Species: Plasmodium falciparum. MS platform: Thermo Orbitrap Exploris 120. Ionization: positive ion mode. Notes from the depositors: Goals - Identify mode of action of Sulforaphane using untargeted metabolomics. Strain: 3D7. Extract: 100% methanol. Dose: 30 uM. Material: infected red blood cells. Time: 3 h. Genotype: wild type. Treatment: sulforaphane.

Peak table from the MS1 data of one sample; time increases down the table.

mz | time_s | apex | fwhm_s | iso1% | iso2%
100.112 | 819 | 5.5e5 | 44 | - | -
227.168 | 820 | 3.6e5 | 33 | - | -
453.370 | 821 | 3.4e5 | 59 | - | -
360.757 | 821 | 2.3e5 | 28 | - | -
627.433 | 823 | 3.7e5 | 63 | 46 | -
266.897 | 823 | 3.3e5 | 23 | - | -
396.219 | 823 | 3.2e5 | 56 | - | -
606.085 | 823 | 2.8e5 | 12 | - | -
473.340 | 823 | 2.3e5 | 18 | - | -
128.953 | 824 | 2.0e6 | 11 | - | -
112.087 | 824 | 6.9e5 | 133 | - | -
102.128 | 824 | 5.9e5 | 30 | - | -
310.877 | 824 | 3.5e5 | 17 | - | -
227.169 | 825 | 4.3e5 | 18 | - | -
621.384 | 825 | 4.2e5 | 39 | - | -
376.849 | 825 | 2.9e5 | 9 | - | -
469.339 | 825 | 2.9e5 | 53 | - | -
465.337 | 825 | 2.3e5 | 48 | - | -
276.728 | 826 | 4.8e5 | 39 | - | -
454.848 | 826 | 2.8e5 | 46 | - | -
276.196 | 827 | 9.4e5 | 60 | - | -
340.249 | 827 | 4.7e5 | 4 | - | -
186.912 | 827 | 3.8e5 | 22 | - | -
340.773 | 827 | 2.8e5 | 36 | - | -
398.325 | 829 | 6.4e5 | 47 | - | -
453.323 | 830 | 7.7e5 | 59 | - | -
340.270 | 830 | 6.8e5 | 43 | - | -
270.885 | 830 | 4.2e5 | 17 | - | -
679.542 | 830 | 3.4e5 | 38 | - | -
340.246 | 831 | 8.4e5 | 47 | 48 | -
331.254 | 831 | 3.9e5 | 28 | - | -
314.220 | 831 | 2.8e5 | 11 | - | -
180.105 | 831 | 2.8e5 | 70 | - | -
407.725 | 831 | 2.6e5 | 11 | - | -
779.701 | 833 | 1.1e6 | 17 | - | -
713.558 | 833 | 9.3e5 | 6 | - | -
697.542 | 833 | 5.8e5 | 90 | 23 | -
327.682 | 833 | 3.6e5 | 16 | - | -
778.610 | 833 | 2.9e5 | 4 | - | -
446.323 | 833 | 2.3e5 | 31 | - | -
72.081 | 834 | 2.3e6 | 12 | - | -
714.559 | 834 | 1.4e6 | 17 | - | -
89.107 | 834 | 9.2e5 | 39 | - | -
204.913 | 834 | 6.4e5 | 16 | - | -
779.974 | 834 | 5.9e5 | 12 | - | -
164.920 | 834 | 4.5e5 | 11 | - | -
227.168 | 834 | 4.2e5 | 24 | - | -
697.522 | 834 | 4.1e5 | 47 | - | -
215.175 | 834 | 3.4e5 | 69 | - | -
284.870 | 834 | 3.0e5 | 10 | - | -
89.071 | 835 | 1.6e6 | 48 | - | -
471.354 | 835 | 1.0e6 | 116 | - | -
349.767 | 835 | 7.2e5 | 48 | 28 | -
779.883 | 835 | 5.7e5 | 11 | - | -
262.888 | 835 | 5.4e5 | 8 | - | -
778.063 | 835 | 5.0e5 | 5 | - | -
227.181 | 835 | 3.4e5 | 48 | - | -
780.064 | 835 | 2.5e5 | 16 | - | -
679.463 | 835 | 2.4e5 | 39 | - | -
369.238 | 835 | 2.4e5 | 76 | - | -
103.123 | 835 | 2.3e5 | 32 | - | -
374.237 | 836 | 2.2e6 | 41 | - | -
285.241 | 836 | 2.1e6 | 103 | 39 | -
714.726 | 836 | 2.0e6 | 18 | - | -
713.475 | 836 | 1.1e6 | 12 | - | -
453.364 | 836 | 9.4e5 | 69 | 24 | -
779.427 | 836 | 7.0e5 | 13 | - | -
308.091 | 836 | 5.2e5 | 42 | - | -
456.353 | 836 | 4.1e5 | 99 | - | -
412.797 | 836 | 3.6e5 | 30 | - | -
433.310 | 836 | 3.2e5 | 34 | - | -
598.418 | 836 | 3.0e5 | 24 | - | -
307.212 | 836 | 2.9e5 | 34 | - | -
342.265 | 836 | 2.5e5 | 32 | - | -
306.852 | 836 | 2.3e5 | 7 | - | -
716.642 | 836 | 2.2e5 | 11 | - | -
714.476 | 836 | 1.2e6 | 18 | 152 | -
340.273 | 836 | 9.2e5 | 46 | 42 | -
156.077 | 836 | 8.5e5 | 32 | - | -
142.938 | 836 | 5.6e5 | 11 | - | -
227.183 | 836 | 4.6e5 | 63 | - | -
122.081 | 836 | 4.1e5 | 34 | - | -
778.427 | 836 | 3.6e5 | 16 | - | -
207.155 | 836 | 3.0e5 | 11 | - | -
476.374 | 836 | 2.3e5 | 25 | - | -
114.066 | 836 | 2.3e5 | 40 | - | -
714.643 | 837 | 1.9e6 | 17 | 70 | -
418.291 | 837 | 1.0e6 | 23 | 26 | 13
713.392 | 837 | 7.2e5 | 8 | - | -
725.573 | 837 | 6.6e5 | 25 | 27 | -
857.570 | 837 | 5.8e5 | 12 | - | -
857.369 | 837 | 5.6e5 | 16 | - | -
778.518 | 837 | 4.9e5 | 13 | - | -
616.177 | 837 | 4.7e5 | 44 | - | -
239.139 | 837 | 4.0e5 | 38 | - | -
229.182 | 837 | 3.0e5 | 50 | - | -
705.223 | 837 | 2.7e5 | 11 | - | -
698.526 | 837 | 2.6e5 | 28 | - | -
713.141 | 837 | 2.4e5 | 14 | - | -
716.558 | 837 | 2.3e5 | 6 | - | -
708.720 | 837 | 2.2e5 | 7 | - | -
778.336 | 838 | 5.3e5 | 15 | - | -
659.825 | 838 | 5.0e5 | 7 | - | -
659.747 | 838 | 3.8e5 | 15 | - | -
715.060 | 839 | 8.3e5 | 12 | - | -
289.092 | 839 | 3.3e5 | 40 | - | -
180.894 | 839 | 3.0e5 | 8 | - | -
340.281 | 839 | 2.6e5 | 17 | - | -
341.764 | 840 | 1.7e6 | 49 | - | -
599.402 | 840 | 1.7e6 | 51 | - | -
349.265 | 840 | 1.6e6 | 48 | - | -
724.570 | 840 | 1.6e6 | 26 | - | -
75.613 | 840 | 1.1e6 | 92 | - | -
779.519 | 840 | 1.1e6 | 16 | - | -
779.792 | 840 | 7.6e5 | 13 | - | -
713.642 | 840 | 7.4e5 | 16 | - | -
462.349 | 840 | 7.4e5 | 53 | 60 | -
778.245 | 840 | 6.0e5 | 8 | - | -
413.791 | 840 | 5.6e5 | 31 | - | -
389.255 | 840 | 5.0e5 | 61 | - | -
778.154 | 840 | 4.3e5 | 13 | - | -
659.592 | 840 | 4.0e5 | 12 | - | -
91.095 | 840 | 3.4e5 | 52 | - | -
952.633 | 840 | 3.0e5 | 8 | - | -
705.305 | 840 | 2.9e5 | 8 | - | -
472.357 | 840 | 2.7e5 | 46 | - | -
337.172 | 840 | 2.7e5 | 20 | - | -
226.180 | 840 | 2.6e5 | 53 | - | -
769.244 | 840 | 2.6e5 | 6 | - | -
259.165 | 840 | 2.5e5 | 31 | - | -
299.220 | 840 | 2.4e5 | 32 | - | -
713.893 | 840 | 2.3e5 | 24 | - | -
660.056 | 840 | 2.2e5 | 16 | - | -
696.538 | 841 | 1.3e6 | 60 | - | -
432.307 | 841 | 1.3e6 | 40 | - | -
779.336 | 841 | 6.0e5 | 14 | - | -
857.671 | 841 | 5.9e5 | 9 | - | -
475.873 | 841 | 3.7e5 | 17 | - | -
340.747 | 841 | 3.6e5 | 17 | - | -
857.771 | 841 | 3.1e5 | 19 | - | -
198.149 | 841 | 3.0e5 | 47 | - | -
213.178 | 841 | 2.5e5 | 39 | - | -
472.376 | 841 | 2.3e5 | 31 | - | -
659.902 | 842 | 6.4e5 | 6 | - | -
659.671 | 842 | 5.4e5 | 8 | - | -
713.809 | 842 | 3.8e5 | 10 | - | -
227.677 | 843 | 8.3e5 | 60 | - | -
713.726 | 843 | 8.0e5 | 10 | - | -
705.139 | 843 | 4.4e5 | 11 | - | -
348.257 | 843 | 3.6e5 | 38 | - | -
856.168 | 843 | 3.0e5 | 13 | - | -
952.410 | 843 | 2.7e5 | 13 | - | -
856.069 | 843 | 2.4e5 | 6 | - | -
952.520 | 843 | 2.3e5 | 24 | - | -
714.893 | 844 | 1.6e6 | 16 | - | -
714.392 | 844 | 6.5e5 | 5 | - | -
144.927 | 844 | 4.4e5 | 12 | - | -
526.373 | 844 | 3.8e5 | 34 | - | -
705.056 | 844 | 3.3e5 | 17 | - | -
769.151 | 844 | 2.6e5 | 7 | - | -
343.307 | 844 | 2.4e5 | 42 | - | -
713.308 | 845 | 5.8e5 | 17 | - | -
355.223 | 845 | 3.1e5 | 34 | - | -
857.170 | 845 | 3.1e5 | 6 | - | -
371.265 | 846 | 4.0e5 | 68 | - | -
659.979 | 846 | 4.0e5 | 9 | - | -
252.049 | 846 | 2.5e5 | 21 | - | -
779.245 | 846 | 2.5e5 | 25 | - | -
483.313 | 846 | 2.4e5 | 17 | - | -
176.128 | 846 | 2.4e5 | 75 | - | -
266.866 | 846 | 2.3e5 | 5 | - | -
779.610 | 847 | 7.6e5 | 19 | - | -
340.249 | 847 | 6.0e5 | 13 | 58 | -
857.269 | 847 | 5.4e5 | 5 | - | -
857.470 | 847 | 4.5e5 | 18 | - | -
348.773 | 847 | 3.4e5 | 30 | - | -
282.840 | 847 | 3.0e5 | 10 | - | -
356.254 | 847 | 2.6e5 | 40 | - | -
709.972 | 847 | 2.2e5 | 9 | - | -
453.327 | 848 | 7.1e5 | 66 | - | -
160.901 | 848 | 6.0e5 | 13 | - | -
453.316 | 848 | 3.4e5 | 44 | - | -
243.170 | 848 | 2.7e5 | 48 | - | -
265.886 | 848 | 2.6e5 | 37 | - | -
340.242 | 849 | 4.0e5 | 39 | - | -
340.748 | 849 | 3.3e5 | 27 | - | -
196.878 | 849 | 2.3e5 | 6 | - | -
227.168 | 850 | 3.0e5 | 19 | - | -
74.096 | 851 | 2.1e6 | 95 | - | -
216.868 | 851 | 2.4e5 | 11 | - | -
212.852 | 851 | 2.4e5 | 12 | - | -
100.112 | 852 | 5.8e5 | 50 | - | -
298.814 | 852 | 5.8e5 | 10 | - | -
229.182 | 852 | 3.4e5 | 16 | - | -
206.654 | 855 | 3.2e5 | 6 | - | -
472.823 | 858 | 6.5e5 | 38 | - | -
131.121 | 858 | 3.0e5 | 9 | - | -
637.357 | 861 | 3.8e5 | 39 | - | -
149.128 | 861 | 3.5e5 | 102 | - | -
132.115 | 862 | 2.5e5 | 16 | - | -
